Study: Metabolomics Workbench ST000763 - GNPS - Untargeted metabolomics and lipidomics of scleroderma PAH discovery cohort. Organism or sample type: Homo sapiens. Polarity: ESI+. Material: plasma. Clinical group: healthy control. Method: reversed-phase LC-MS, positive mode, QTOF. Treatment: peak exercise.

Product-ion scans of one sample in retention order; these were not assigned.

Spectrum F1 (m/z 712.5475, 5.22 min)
strong (>30%): 701.558
medium (5-30%): 184.073 540.473 664.461 702.563 712.546
weak (<5%): 518.492 541.481 665.469

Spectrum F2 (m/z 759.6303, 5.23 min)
strong (>30%): 701.558
medium (5-30%): 184.073

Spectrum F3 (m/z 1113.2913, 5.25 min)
strong (>30%): 723.537 1113.295
medium (5-30%): 664.467 724.549 802.502 1082.296
weak (<5%): 540.465 665.463 701.563

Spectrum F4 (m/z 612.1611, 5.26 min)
strong (>30%): 281.052 297.082 355.069 595.127 612.165
medium (5-30%): 207.032 223.064 265.017 267.003 299.067 371.108 373.080 595.324
weak (<5%): 266.993 296.158 400.977 414.259 457.016 487.042 505.091

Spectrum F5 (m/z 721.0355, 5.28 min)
strong (>30%): 621.346 622.351 721.036
medium (5-30%): 101.107 518.493 691.501
weak (<5%): 100.111 313.139 415.180 616.186 617.179

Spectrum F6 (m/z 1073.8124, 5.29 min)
strong (>30%): 723.541 1073.818
medium (5-30%): 643.332 664.469 724.553
weak (<5%): 453.349 453.414 540.481 665.477 699.548 707.548 711.545 722.471 724.525 777.518 882.600 1012.979 1033.911 1042.962 1044.202 1053.000 1055.800

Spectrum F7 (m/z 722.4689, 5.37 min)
strong (>30%): 102.129 184.074 654.446
medium (5-30%): 69.048 101.110 185.080 361.275 362.245 621.335 623.354 652.441 652.474 662.379 695.563 711.522 720.249
weak (<5%): 119.090 528.461 692.477 705.425

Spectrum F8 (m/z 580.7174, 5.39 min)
strong (>30%): 431.389 563.435
medium (5-30%): 88.113 165.090 545.480 563.503 580.716
weak (<5%): 527.474 545.502

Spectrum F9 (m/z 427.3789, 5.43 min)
strong (>30%): 185.116 427.385
medium (5-30%): 57.074 71.088 88.111 121.101 139.110 162.953 297.247 315.255 397.246 410.405
weak (<5%): 79.059 81.078 93.068 100.112 167.106 203.128

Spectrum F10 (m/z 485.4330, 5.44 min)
strong (>30%): 485.429
medium (5-30%): 59.063
weak (<5%): 88.116 102.127 265.271 467.346

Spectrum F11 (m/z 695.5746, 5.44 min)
strong (>30%): 512.502 580.534 636.493
medium (5-30%): 482.511 488.486 506.488
weak (<5%): 184.069

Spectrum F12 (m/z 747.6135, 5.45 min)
strong (>30%): 689.558 747.604
medium (5-30%): 184.073

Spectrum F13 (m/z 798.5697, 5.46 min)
strong (>30%): 391.284 798.561
medium (5-30%): 149.023 184.073
weak (<5%): 113.133 167.035 261.147 279.161 408.308 615.487 654.475 713.558 739.434 739.467 754.546 780.537

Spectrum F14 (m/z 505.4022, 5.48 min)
strong (>30%): 505.403
medium (5-30%): 59.063
weak (<5%): 100.110 115.088 219.165 269.236 371.320 445.350 447.367 470.368

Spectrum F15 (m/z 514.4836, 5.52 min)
strong (>30%): 88.114 514.487
medium (5-30%): 413.268
weak (<5%): 100.111 119.083 328.197 329.217 473.344 479.430 479.459 497.443

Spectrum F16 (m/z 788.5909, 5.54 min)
strong (>30%): 730.538 788.586
medium (5-30%): 184.073 599.504

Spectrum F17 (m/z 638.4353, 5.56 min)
strong (>30%): 621.310 638.431
medium (5-30%): 88.113 509.184 565.244
weak (<5%): 223.052 271.204 279.114 335.175 453.122

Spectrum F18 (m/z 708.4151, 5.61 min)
strong (>30%): 708.414
medium (5-30%): 88.113 184.072
weak (<5%): 567.469

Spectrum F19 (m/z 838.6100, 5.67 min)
strong (>30%): 780.552
medium (5-30%): 184.073 838.603

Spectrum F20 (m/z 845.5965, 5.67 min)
strong (>30%): 758.561 845.586
medium (5-30%): 184.073 757.555
weak (<5%): 59.064 185.077 585.531 756.557

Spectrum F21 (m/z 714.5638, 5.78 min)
strong (>30%): 184.073 666.480 703.573
medium (5-30%): 542.488 573.488 704.579
weak (<5%): 543.495 667.483

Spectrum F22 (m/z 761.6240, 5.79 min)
strong (>30%): 703.573
medium (5-30%): 184.073 761.624

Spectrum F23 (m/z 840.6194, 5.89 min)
strong (>30%): 782.567
medium (5-30%): 184.073 840.619

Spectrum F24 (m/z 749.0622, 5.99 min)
strong (>30%): 749.055
medium (5-30%): 184.072 371.103 616.187 629.519 705.584 719.528 727.580
weak (<5%): 616.163

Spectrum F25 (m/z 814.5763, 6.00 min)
strong (>30%): 806.568 814.568
medium (5-30%): 184.073 629.537 756.548
weak (<5%): 625.512 627.527 628.539 631.515 673.516 755.511 758.549

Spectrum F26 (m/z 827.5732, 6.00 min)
strong (>30%): 827.575
medium (5-30%): 184.073
weak (<5%): 219.165 219.178 245.192 437.199 478.330 479.317 503.326 550.319 550.339 599.505 623.500 699.421 740.503 740.534 740.579 806.530 806.561 808.581 809.576 810.543

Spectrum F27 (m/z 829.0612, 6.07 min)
strong (>30%): 645.485 646.489 769.477 770.478
medium (5-30%): 184.073 623.501 624.506 806.570 807.571 808.583 829.051
weak (<5%): 146.982 770.570

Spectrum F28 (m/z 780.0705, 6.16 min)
strong (>30%): 184.073 758.567 759.570 760.573
medium (5-30%): 185.076 575.498 597.485 721.476

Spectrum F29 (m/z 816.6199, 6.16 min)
strong (>30%): 758.568
medium (5-30%): 184.074 816.611

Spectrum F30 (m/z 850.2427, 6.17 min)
strong (>30%): 355.070 371.100 445.126 850.255
medium (5-30%): 223.065 281.049 341.022 429.084 762.593 815.190 815.226
weak (<5%): 149.043 184.071 184.080 266.998 267.011 297.079 415.044 519.137 577.127 593.165 792.582
